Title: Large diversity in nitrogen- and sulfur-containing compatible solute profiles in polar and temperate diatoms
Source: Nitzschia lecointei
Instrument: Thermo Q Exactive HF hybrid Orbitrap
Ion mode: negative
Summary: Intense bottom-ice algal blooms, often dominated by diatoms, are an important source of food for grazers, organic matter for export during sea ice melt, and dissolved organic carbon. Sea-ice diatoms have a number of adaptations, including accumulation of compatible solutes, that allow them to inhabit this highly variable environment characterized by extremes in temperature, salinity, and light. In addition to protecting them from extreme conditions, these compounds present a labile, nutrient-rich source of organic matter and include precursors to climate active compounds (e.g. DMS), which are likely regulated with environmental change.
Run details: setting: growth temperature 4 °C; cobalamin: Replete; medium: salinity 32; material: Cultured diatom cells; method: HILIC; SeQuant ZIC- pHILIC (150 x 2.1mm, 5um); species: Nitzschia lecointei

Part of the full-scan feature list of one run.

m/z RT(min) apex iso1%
96.056 18.05 1.5e5 -
135.055 18.05 1.5e5 -
72.992 18.05 1.5e5 -
191.093 18.05 9.9e4 -
157.012 18.05 8.1e4 -
145.097 18.06 5.1e5 -
95.024 18.06 4.8e5 -
178.062 18.06 1.8e5 -
120.019 18.06 1.4e5 -
139.050 18.06 1.3e5 -
107.037 18.06 1.3e5 -
66.009 18.08 7.2e5 -
90.009 18.08 4.8e5 -
108.019 18.08 4.6e5 -
65.997 18.08 4.6e5 -
110.035 18.08 3.9e5 -
93.008 18.08 3.5e5 -
69.008 18.08 2.9e5 -
61.005 18.08 2.7e5 -
76.003 18.08 2.1e5 -
94.004 18.08 2.1e5 -
98.035 18.08 1.9e5 -
173.046 18.08 1.8e5 -
193.073 18.08 1.6e5 -
150.030 18.08 1.5e5 -
123.019 18.08 1.4e5 -
108.056 18.08 1.4e5 -
115.075 18.08 1.2e5 -
105.935 18.08 9.4e4 -
64.000 18.09 2.1e5 -
116.024 18.09 1.9e5 -
164.046 18.09 1.8e5 -
146.024 18.11 7.8e4 -
91.021 18.14 1.3e5 -
165.078 18.16 1.1e5 -
72.008 18.17 1.2e5 -
60.869 18.19 6.7e5 -
101.060 18.19 1.0e5 -
280.906 18.19 9.2e4 -
171.067 18.23 6.0e5 -
133.051 18.23 3.9e5 -
115.039 18.23 1.8e5 -
173.046 18.23 1.7e5 -
185.083 18.23 1.4e5 -
112.039 18.25 7.8e4 -
190.974 18.27 2.0e5 -
114.935 18.27 1.3e5 -
164.046 18.28 1.3e5 -
60.982 18.31 6.6e5 -
73.028 18.31 1.3e5 -
95.979 18.31 8.7e4 -
75.993 18.33 3.0e5 -
227.483 18.33 2.3e5 -
127.050 18.33 1.4e5 -
100.039 18.33 1.2e5 -
198.956 18.33 9.8e4 -
61.027 18.35 2.9e5 -
60.957 18.36 2.8e5 -
60.947 18.38 4.0e5 -
173.082 18.38 1.7e5 -
272.925 18.38 1.6e5 -
123.019 18.38 1.4e5 -
115.039 18.39 1.3e5 -
66.009 18.41 6.6e5 -
124.051 18.41 4.4e5 -
147.067 18.41 4.3e5 -
97.040 18.41 4.0e5 -
108.019 18.41 4.0e5 -
65.997 18.41 3.9e5 -
125.035 18.41 3.7e5 -
152.046 18.41 2.7e5 -
67.029 18.41 2.3e5 -
216.089 18.41 2.3e5 -
113.035 18.41 2.2e5 -
134.071 18.41 2.2e5 -
84.019 18.41 1.3e5 -
88.003 18.41 1.1e5 -
146.024 18.41 8.9e4 -
123.055 18.42 5.8e5 -
95.024 18.42 5.4e5 -
107.024 18.42 5.0e5 -
111.055 18.42 3.8e5 -
99.019 18.42 3.3e5 -
96.056 18.42 2.4e5 -
69.008 18.42 2.4e5 -
166.061 18.42 1.9e5 -
72.992 18.42 1.8e5 -
94.004 18.42 1.8e5 -
135.030 18.42 1.7e5 -
213.074 18.44 1.9e5 -
203.094 18.44 1.6e5 -
118.941 18.44 1.3e5 -
138.030 18.44 1.2e5 -
133.984 18.46 1.0e5 -
60.980 18.47 4.5e5 -
61.017 18.49 5.2e5 -
60.957 18.52 3.1e5 -
140.965 18.52 2.8e5 -
133.051 18.54 7.7e5 -
171.067 18.54 7.4e5 -
